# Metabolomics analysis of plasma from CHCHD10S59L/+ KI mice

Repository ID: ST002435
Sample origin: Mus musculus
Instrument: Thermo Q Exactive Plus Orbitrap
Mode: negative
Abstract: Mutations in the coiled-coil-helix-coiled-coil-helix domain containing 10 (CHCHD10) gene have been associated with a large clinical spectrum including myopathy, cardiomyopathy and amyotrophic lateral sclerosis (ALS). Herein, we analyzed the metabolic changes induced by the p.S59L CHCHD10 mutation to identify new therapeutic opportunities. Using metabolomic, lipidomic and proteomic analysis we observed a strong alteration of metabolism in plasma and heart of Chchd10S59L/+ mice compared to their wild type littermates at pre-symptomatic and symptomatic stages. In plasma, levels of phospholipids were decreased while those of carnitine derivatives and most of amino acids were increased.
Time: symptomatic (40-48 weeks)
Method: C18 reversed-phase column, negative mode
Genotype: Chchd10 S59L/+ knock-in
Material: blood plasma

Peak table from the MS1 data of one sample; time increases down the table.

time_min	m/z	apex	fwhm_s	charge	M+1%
6.77	123.031	3.4e5	3	-	-
6.78	182.045	8.1e5	3	1	8
6.78	250.034	5.2e5	3	1	11
6.78	314.209	1.8e5	3	1	16
6.78	118.926	2.7e5	1	-	-
6.79	122.024	1.8e5	9	-	-
6.80	171.066	1.7e5	35	-	-
6.80	146.960	3.3e5	102	-	-
6.81	136.871	3.2e5	166	-	-
6.82	118.926	2.8e5	4	-	-
6.84	61.987	3.1e5	64	-	-
6.87	127.039	3.5e5	5	1	8
6.90	216.981	1.0e6	8	1	7
6.91	244.119	4.4e5	5	-	-
6.91	291.900	1.7e5	4	-	-
6.92	279.102	3.0e5	4	1	17
6.93	96.968	3.3e5	109	-	-
6.93	134.874	2.9e5	166	-	-
6.93	117.918	2.4e5	21	-	-
6.93	146.938	2.3e5	351	-	-
6.94	119.034	5.0e5	85	-	-
6.94	293.115	7.7e5	4	1	19
6.95	118.926	3.0e5	7	-	-
6.96	251.114	2.6e5	8	-	-
6.99	143.070	1.8e5	3	-	-
6.99	178.977	1.9e5	292	-	-
7.00	118.926	2.9e5	5	-	-
7.01	226.070	3.9e5	4	1	10
7.01	206.046	1.8e5	3	-	-
7.04	190.982	5.6e5	10	-	-
7.04	113.925	4.2e5	32	-	-
7.04	109.028	7.5e5	10	1	7
7.04	246.992	1.9e5	9	-	-
7.05	192.928	2.0e5	196	-	-
7.06	189.989	9.1e5	9	-	-
7.09	117.918	2.3e5	2	-	-
7.09	118.926	2.8e5	2	-	-
7.09	425.103	1.7e5	3	1	19
7.10	314.026	2.8e5	4	1	14
7.10	159.859	2.3e5	134	-	-
7.11	179.047	1.9e5	4	-	-
7.11	215.868	7.9e5	160	-	-
7.11	308.009	5.3e5	4	1	14
7.11	379.092	4.7e5	3	1	22
7.11	277.977	3.6e5	4	1	11
7.11	368.979	3.3e5	4	1	17
7.11	355.000	2.9e5	4	-	-
7.11	357.110	2.3e5	2	1	30
7.11	348.922	1.8e5	3	-	-
7.11	189.076	1.8e5	46	-	-
7.12	236.010	5.3e5	4	1	12
7.12	262.013	1.7e5	5	-	-
7.12	317.969	1.7e5	4	-	-
7.13	132.867	3.9e5	13	-	-
7.13	327.167	3.7e5	3	1	18
7.13	118.926	2.9e5	4	-	-
7.13	340.984	2.8e5	4	-	-
7.13	322.974	2.4e5	4	-	-
7.14	125.872	1.7e5	136	-	-
7.16	234.077	3.1e5	4	1	13
7.16	201.096	2.1e5	8	-	-
7.19	118.926	2.8e5	2	-	-
7.20	261.008	5.9e5	6	-	-
7.22	118.926	3.0e5	3	-	-
7.25	146.960	3.3e5	24	-	-
7.26	244.119	4.0e5	6	1	14
7.27	252.088	3.2e5	3	1	14
7.28	118.926	3.0e5	2	-	-
7.29	201.076	3.4e5	19	1	10
7.29	118.926	3.2e5	1	-	-
7.29	314.173	2.0e5	3	-	-
7.30	111.080	2.2e5	3	-	-
7.31	180.033	7.3e5	7	1	7
7.31	363.027	2.2e5	3	1	15
7.31	317.021	1.6e5	3	-	-
7.31	118.926	2.7e5	1	-	-
7.32	203.092	1.8e5	12	-	-
7.34	118.926	2.7e5	2	-	-
7.38	118.926	2.8e5	2	-	-
7.40	131.070	6.3e5	3	1	8
7.40	217.017	4.8e5	5	1	9
7.41	118.926	2.8e5	2	-	-
7.44	118.926	2.7e5	2	-	-
7.44	201.889	1.6e5	11	-	-
7.45	118.926	3.0e5	2	-	-
7.46	332.126	1.7e5	3	1	19
7.47	252.979	1.6e5	6	-	-
7.48	170.082	5.3e5	4	1	8
7.49	246.992	3.6e5	7	-	-
7.49	317.092	2.3e5	6	-	-
7.51	118.926	2.9e5	2	-	-
7.54	203.056	1.9e5	21	-	-
7.54	456.272	2.5e5	3	-	-
7.54	243.135	4.2e5	3	1	14
7.54	118.926	2.9e5	2	-	-
7.55	202.018	1.7e5	5	-	-
7.55	202.108	1.6e5	4	-	-
7.55	151.039	2.1e5	4	1	12
7.56	107.049	2.9e5	4	-	-
7.57	217.017	2.3e5	5	-	-
7.59	118.926	3.0e5	5	-	-
7.62	331.140	2.7e5	6	-	-
7.62	285.135	2.0e5	6	-	-
7.64	328.990	2.6e5	4	1	11
7.64	181.048	5.2e5	26	-	-
7.64	61.987	3.1e5	1	-	-
7.64	200.986	2.6e5	6	-	-
7.65	160.069	2.9e5	26	1	16
7.65	208.065	1.9e5	5	-	-
7.66	118.926	2.8e5	3	-	-
7.66	231.992	1.9e5	9	-	-
7.69	295.140	3.3e5	4	-	-
7.69	216.124	2.4e5	3	1	13
7.70	235.072	4.0e5	4	-	-
7.71	118.926	2.9e5	3	-	-
7.72	401.203	8.8e5	3	1	18
7.73	155.071	1.7e5	5	-	-
7.74	188.092	6.3e5	4	1	11
7.76	299.198	2.0e5	3	1	16
7.76	395.060	2.1e5	4	1	18
7.77	260.054	5.0e5	3	1	12
7.77	186.113	4.1e5	20	-	-
7.78	244.119	3.0e5	8	1	15
7.78	118.926	3.1e5	1	-	-
7.80	114.933	5.7e5	49	-	-
7.80	230.997	4.2e5	6	1	9
7.81	146.960	3.8e5	26	-	-
7.81	171.066	1.6e5	9	-	-
7.82	222.026	8.6e5	4	-	-
7.83	118.926	2.9e5	4	-	-
7.83	233.103	2.6e5	10	-	-
7.84	212.093	2.0e5	4	-	-
7.85	258.135	9.0e5	3	1	13
7.86	261.008	2.9e5	5	-	-
7.87	412.175	2.6e5	3	1	17
7.90	93.033	3.8e5	4	-	-
7.90	226.070	2.7e5	3	-	-
7.91	240.979	5.1e5	8	-	-
7.91	358.055	2.4e5	4	1	22
7.92	165.019	2.5e5	46	-	-
7.92	173.990	2.4e5	9	-	-
7.93	226.108	9.0e5	3	1	11
7.94	93.033	4.1e5	6	-	-
7.94	118.926	3.1e5	2	-	-
7.95	319.113	3.7e5	4	1	16
7.95	135.044	3.9e5	3	1	11
7.96	474.212	1.6e5	5	1	25
7.97	241.119	1.0e6	3	1	11
7.98	213.077	1.9e5	19	-	-
7.99	170.082	4.9e5	4	-	-
7.99	283.083	2.1e5	4	-	-
8.00	185.081	4.4e5	8	-	-
8.00	260.151	1.8e5	4	1	18
8.01	203.092	3.6e5	9	-	-
8.01	199.058	2.2e5	9	-	-
8.02	162.838	1.1e6	1	-	-
8.02	207.836	9.3e5	1	-	-
8.02	164.927	8.7e5	1	-	-
8.02	205.839	8.7e5	1	-	-
8.02	231.932	7.7e5	2	-	-
8.02	122.893	6.1e5	1	-	-
8.02	136.862	5.4e5	1	-	-
8.02	187.941	3.6e5	1	-	-
8.02	124.006	3.3e5	2	-	-
8.02	230.997	3.2e5	1	-	-
8.02	209.834	2.8e5	1	-	-
8.02	166.924	2.5e5	5	-	-
8.02	156.894	2.5e5	1	-	-
8.02	174.828	2.2e5	3	-	-
8.02	342.000	2.1e5	3	-	-
8.02	285.990	2.1e5	1	-	-
8.02	188.986	2.0e5	1	-	-
8.02	124.890	1.8e5	1	-	-
8.02	94.924	1.7e5	2	-	-
8.02	104.953	1.7e5	88	-	-
8.03	190.050	4.3e5	3	1	13
8.03	172.097	1.7e5	5	-	-
8.05	233.103	4.1e5	6	1	15
8.06	61.987	3.3e5	52	-	-
8.06	250.112	2.2e5	3	1	14
8.07	355.149	1.8e5	3	-	-
8.08	117.918	3.4e5	60	-	-
8.08	266.128	3.5e5	6	-	-
8.08	118.926	3.3e5	8	-	-
8.08	173.925	2.3e5	83	-	-
8.09	258.135	1.1e6	3	1	14
8.09	114.933	5.4e5	11	-	-
8.09	307.163	1.7e5	6	1	19
8.09	170.118	2.4e5	5	-	-
8.10	212.140	1.6e5	5	-	-
8.10	187.051	3.2e5	3	1	14
8.10	277.160	2.6e5	5	-	-
8.11	444.201	3.2e5	3	1	18
8.11	165.055	2.8e5	4	-	-
8.11	149.024	6.3e5	6	1	11
8.11	119.034	4.5e5	4	-	-
8.11	117.918	3.4e5	3	-	-
8.11	164.071	1.6e5	4	-	-
8.11	226.070	4.5e5	4	1	10
8.12	223.181	7.3e5	63	-	-
8.12	231.077	5.1e5	4	-	-
8.13	110.975	8.0e5	10	-	-
8.13	79.956	2.3e5	2	-	-
8.14	213.998	1.1e6	10	-	-
8.14	347.978	1.7e5	9	-	-
8.15	79.956	2.5e5	2	-	-
8.15	194.045	2.7e5	3	1	10
8.15	210.994	2.3e5	8	-	-
8.16	119.034	4.6e5	9	-	-
8.16	249.088	3.7e5	3	1	16
8.18	361.118	2.2e5	4	-	-
8.18	215.092	2.6e5	8	-	-
8.19	341.961	1.8e5	8	-	-
8.20	96.959	7.7e5	55	-	-
8.22	255.088	5.8e5	5	-	-
8.22	118.926	3.2e5	9	-	-
8.22	339.166	3.1e5	4	1	14
8.25	338.089	8.0e5	4	1	16
8.25	261.008	5.1e5	5	1	11
8.25	228.124	3.2e5	3	1	9
8.27	163.039	3.5e5	4	1	12
8.27	118.926	3.1e5	2	-	-
8.27	295.130	2.8e5	3	1	18
8.28	214.108	6.4e5	3	1	12
8.28	361.106	2.3e5	4	1	18
8.28	228.034	1.9e5	5	-	-
8.29	174.055	3.1e5	3	-	-
8.30	118.926	3.1e5	2	-	-
8.31	257.151	4.1e5	3	1	14
8.31	258.135	2.4e5	3	-	-
8.31	146.960	4.4e5	48	-	-
8.31	456.272	2.4e5	4	-	-
8.33	188.035	1.8e5	8	-	-
8.34	101.023	3.1e5	24	-	-
8.35	175.959	2.0e5	89	-	-
8.36	211.918	2.1e5	130	-	-
8.36	309.108	5.5e5	3	1	17
8.36	119.034	5.1e5	6	-	-
8.36	247.028	4.7e5	5	1	12
8.36	198.113	4.5e5	3	1	12
8.37	118.926	3.1e5	4	-	-
8.37	363.121	4.8e5	3	1	18
8.37	319.140	1.7e5	3	1	16
8.38	228.124	2.2e5	3	1	12
8.38	398.102	4.7e5	3	1	20
8.39	165.055	1.8e5	4	1	13
8.39	333.183	1.8e5	4	1	27
8.40	118.926	3.0e5	5	-	-
8.40	129.055	1.1e6	6	-	-
8.40	431.193	1.7e5	3	1	23
8.41	207.837	3.8e5	1	-	-
8.41	162.838	3.0e5	2	-	-
8.41	160.841	2.4e5	2	-	-
8.41	124.006	1.8e5	2	-	-
8.42	119.034	4.3e5	4	-	-
8.43	315.049	7.6e5	3	1	14
8.43	283.083	5.1e5	4	1	14
8.44	163.039	3.7e5	3	1	10
8.44	372.193	1.9e5	5	-	-
8.45	818.855	2.3e5	3	2	79
8.47	215.092	3.8e5	5	1	12
8.47	158.978	3.5e5	90	-	-
8.48	177.956	2.8e5	91	-	-
8.49	237.086	1.9e5	5	-	-
8.49	102.956	4.6e5	91	-	-
8.49	119.034	4.1e5	4	-	-
8.49	215.103	2.6e5	6	1	15
8.50	495.120	1.6e5	3	-	-
8.51	118.926	3.2e5	2	-	-
8.52	260.054	6.2e5	4	1	12
8.53	203.092	5.9e5	8	-	-
8.54	245.013	2.6e5	5	-	-
8.54	157.011	2.1e5	90	-	-
8.54	101.023	2.8e5	5	-	-
8.55	130.086	7.1e5	3	1	7
8.55	240.085	6.2e5	4	1	10
8.55	219.030	1.8e5	7	-	-
8.55	426.191	2.7e5	3	1	22
8.56	247.119	2.0e5	4	-	-
8.56	182.082	3.5e5	4	1	13
8.57	160.976	2.7e5	38	-	-
8.57	372.194	1.9e5	3	1	22
8.58	242.944	6.7e5	57	-	-
8.58	180.972	3.3e5	40	-	-
8.58	248.961	3.2e5	36	-	-
8.58	283.130	4.3e5	4	1	15
8.58	242.104	2.8e5	5	1	14
8.58	316.948	1.6e5	29	-	-
8.58	187.097	3.3e5	4	-	-
8.58	310.932	2.5e5	30	-	-
8.59	383.193	2.3e5	3	1	18
8.60	258.146	3.6e5	3	-	-
8.61	288.146	3.7e5	4	-	-
8.61	289.093	1.9e5	3	-	-
8.61	315.042	2.6e5	2	-	-
8.62	299.065	2.6e5	1	-	-
8.62	315.157	1.7e5	19	-	-
8.63	61.987	7.2e5	3	-	-
8.63	257.151	2.2e5	3	-	-
8.63	103.039	2.1e5	78	-	-
8.63	59.984	2.1e5	1	-	-
8.63	110.975	2.0e5	5	-	-
8.63	168.102	1.0e6	3	-	-
8.63	598.303	8.6e5	3	1	34
8.63	226.108	7.2e5	2	-	-
8.63	136.891	6.4e5	2	-	-
8.63	217.072	6.2e5	4	-	-
8.63	613.267	6.0e5	3	1	40
8.63	87.007	4.6e5	96	-	-
8.63	326.032	3.9e5	4	-	-
8.63	232.119	3.6e5	3	-	-
8.63	97.065	3.2e5	3	-	-
8.63	323.976	3.2e5	4	-	-
8.63	441.210	3.1e5	3	-	-
8.63	186.314	3.0e5	2	-	-
8.63	118.932	2.0e5	5	-	-
8.63	58.003	1.9e5	3	-	-
8.63	508.129	1.8e5	2	-	-
8.64	472.152	1.1e6	3	1	23
8.64	518.157	1.0e6	4	-	-
8.64	659.274	1.0e6	2	1	43
8.64	302.034	8.8e5	2	-	-
8.64	284.045	8.8e5	3	-	-
8.64	114.933	7.5e5	48	-	-
8.64	616.276	7.3e5	2	-	-
8.64	604.320	5.9e5	3	-	-
8.64	475.160	5.2e5	2	-	-
8.64	319.981	4.7e5	3	-	-
8.64	58.004	3.9e5	2	-	-
8.64	453.176	3.7e5	3	-	-
8.64	618.272	3.0e5	2	-	-
8.64	123.080	2.9e5	3	-	-
8.64	681.254	2.8e5	3	-	-
8.64	186.444	2.7e5	4	-	-
8.64	284.004	2.6e5	3	-	-
8.64	324.094	2.3e5	2	-	-
8.64	200.129	2.2e5	5	-	-
8.64	165.055	8.1e5	9	-	-
8.64	307.010	6.6e5	2	-	-
8.64	377.136	5.9e5	2	-	-
8.64	666.291	5.4e5	2	-	-
8.64	800.389	5.3e5	2	1	63
8.64	531.192	4.8e5	4	-	-
8.64	479.179	4.1e5	2	-	-
8.64	727.261	2.7e5	2	-	-
8.64	807.406	2.6e5	3	-	-
8.64	272.055	2.3e5	5	-	-
8.64	418.199	1.7e5	2	-	-
8.65	270.075	1.0e6	5	-	-
8.65	169.086	7.8e5	3	-	-
8.65	411.191	7.3e5	3	-	-
8.65	117.918	4.4e5	33	-	-
8.65	245.076	4.0e5	3	-	-
8.65	323.092	3.8e5	5	-	-
8.65	672.308	3.5e5	3	-	-
8.65	117.018	3.4e5	7	-	-
8.65	334.045	2.5e5	6	-	-
8.65	135.894	2.4e5	3	-	-
8.65	300.094	1.8e5	5	-	-
8.65	246.069	7.8e5	5	-	-
8.65	119.034	6.6e5	9	-	-
8.65	118.926	5.6e5	12	-	-
8.65	321.978	4.5e5	5	-	-
8.65	271.092	4.4e5	4	-	-
8.65	504.179	4.3e5	3	-	-
8.65	288.038	4.2e5	3	-	-
8.65	215.111	3.5e5	5	-	-
8.65	391.188	3.4e5	3	-	-
8.65	276.083	3.3e5	5	-	-
8.65	143.034	3.0e5	2	-	-
8.65	111.019	2.8e5	73	-	-
8.65	605.324	1.8e5	4	-	-
8.66	519.161	2.4e5	4	-	-
8.66	255.099	1.9e5	4	-	-
8.66	346.956	1.8e5	2	-	-
8.66	525.175	5.8e5	4	-	-
8.66	186.066	4.0e5	2	-	-
8.66	258.992	3.5e5	7	-	-
8.66	271.130	3.0e5	7	-	-
8.67	186.048	7.2e5	3	-	-
8.67	242.997	2.9e5	4	-	-
8.67	180.066	2.5e5	2	-	-
8.67	274.130	2.3e5	3	-	-
8.67	405.144	2.2e5	2	-	-
8.67	171.946	1.6e5	2	-	-
8.67	101.023	3.8e5	121	-	-
8.67	129.018	1.8e5	2	-	-
8.67	363.063	7.4e5	5	-	-
8.67	312.060	3.6e5	5	-	-
8.68	270.067	9.6e5	6	-	-
8.68	224.056	8.1e5	4	-	-
8.68	233.106	3.1e5	2	-	-
8.68	133.050	1.8e5	14	-	-
8.68	331.037	1.1e6	6	-	-
8.68	384.059	4.6e5	5	-	-
8.68	390.076	4.1e5	6	-	-
8.68	243.135	2.2e5	4	-	-
8.68	298.128	2.0e5	5	-	-
8.68	431.050	1.7e5	2	-	-
8.69	315.042	3.4e5	3	-	-
